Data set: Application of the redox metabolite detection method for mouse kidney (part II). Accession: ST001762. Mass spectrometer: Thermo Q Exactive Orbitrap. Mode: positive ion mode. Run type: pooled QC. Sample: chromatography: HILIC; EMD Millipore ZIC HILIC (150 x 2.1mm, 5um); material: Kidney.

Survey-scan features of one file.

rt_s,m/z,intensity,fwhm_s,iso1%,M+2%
1066,351.937,3.3e5,211,17,-
1066,185.941,3.9e4,46,-,-
1066,203.993,3.4e4,106,-,-
1066,445.120,3.3e4,28,-,-
1066,494.849,2.9e4,43,-,-
1067,259.916,5.7e4,54,-,-
1067,370.982,4.3e4,213,-,-
1067,223.169,3.0e4,36,-,-
1069,122.060,3.4e4,344,-,-
1069,379.875,3.1e4,67,-,-
1070,98.984,5.6e4,237,-,-
1070,235.964,3.2e4,118,-,-
1072,238.099,3.7e4,33,-,-
1072,539.164,3.2e4,15,-,-
1072,164.136,3.0e4,34,-,-
1073,275.978,4.0e4,214,-,-
1073,174.992,3.5e4,168,-,-
1073,329.955,3.4e4,67,-,-
1076,167.143,3.1e4,60,-,-
1078,179.990,5.8e4,162,-,-
1078,125.107,3.8e4,166,-,-
1078,221.074,3.5e4,16,-,-
1079,346.982,1.9e5,187,-,-
1079,250.994,1.0e5,163,-,-
1079,375.904,5.4e4,94,-,-
1079,96.081,3.8e4,72,-,-
1079,335.945,3.4e4,147,-,-
1079,115.112,3.2e4,43,-,-
1081,257.967,1.6e5,220,-,-
1081,262.165,3.5e4,186,-,-
1081,155.070,3.3e4,166,-,-
1081,352.909,3.1e4,117,-,-
1084,311.945,1.5e5,219,-,-
1084,453.903,6.0e4,126,-,-
1084,294.206,3.7e4,117,-,-
1084,297.948,2.9e4,16,-,-
1085,274.959,4.6e4,103,-,-
1085,327.078,3.1e4,55,-,-
1085,453.873,2.9e4,18,-,-
1085,293.934,2.9e4,27,-,-
1087,225.148,3.3e4,78,-,-
1087,338.908,3.1e4,28,-,-
1090,376.900,3.4e4,127,-,-
1091,197.017,1.2e5,174,-,-
1091,352.921,1.2e5,219,-,-
1091,471.883,3.2e4,58,-,-
1091,223.980,3.2e4,85,-,-
1091,159.065,3.1e4,16,-,-
1093,378.901,1.2e5,210,-,-
1093,277.957,6.1e4,154,-,-
1093,200.173,3.5e4,36,-,-
1093,117.102,3.2e4,25,-,-
1094,251.978,9.5e4,181,-,-
1096,174.985,3.8e4,148,-,-
1096,312.891,3.7e4,172,-,-
1096,539.163,3.1e4,45,-,-
1096,125.038,3.1e4,28,-,-
1097,353.934,3.9e4,154,-,-
1100,371.315,3.3e4,22,-,-
1100,126.091,3.0e4,66,-,-
1100,235.154,2.9e4,48,-,-
1102,373.945,7.1e4,151,-,-
1102,269.004,4.6e4,169,-,-
1103,337.940,4.4e4,96,-,-
1103,196.105,3.3e4,73,-,-
1105,198.001,1.9e5,217,-,-
1105,219.971,3.9e4,162,-,-
1105,312.900,3.8e4,135,-,-
1106,274.994,6.9e4,151,-,-
1106,234.967,4.5e4,195,-,-
1106,379.900,3.1e4,13,-,-
1108,445.120,3.9e4,70,-,-
1108,210.170,3.3e4,61,-,-
1111,219.983,5.5e4,118,-,-
1112,125.060,3.8e4,91,-,-
1112,360.864,3.2e4,15,-,-
1114,155.990,1.3e5,166,-,-
1114,300.923,7.8e4,153,-,-
1114,344.035,3.0e4,54,-,-
1115,374.903,3.4e5,217,-,-
1115,274.944,2.9e5,216,-,-
1115,418.893,1.3e5,205,-,-
1115,256.983,6.8e4,144,-,-
1115,96.081,3.2e4,40,-,-
1115,100.039,3.0e4,52,-,-
1118,379.874,3.0e4,27,-,-
1120,452.881,9.0e4,211,-,-
1120,538.840,4.1e4,133,-,-
1121,222.112,3.4e4,46,-,-
1121,174.113,3.2e4,66,-,-
1123,412.850,5.3e4,102,-,-
1123,260.912,3.9e4,96,-,-
1123,202.144,3.9e4,198,-,-
1123,360.903,3.4e4,78,-,-
1123,448.350,2.9e4,18,-,-
1124,174.001,2.8e5,172,-,-
1124,202.069,5.4e4,76,-,-
1124,359.922,4.4e4,145,-,-
1126,213.185,4.1e4,126,-,-
1126,276.941,3.0e4,48,-,-
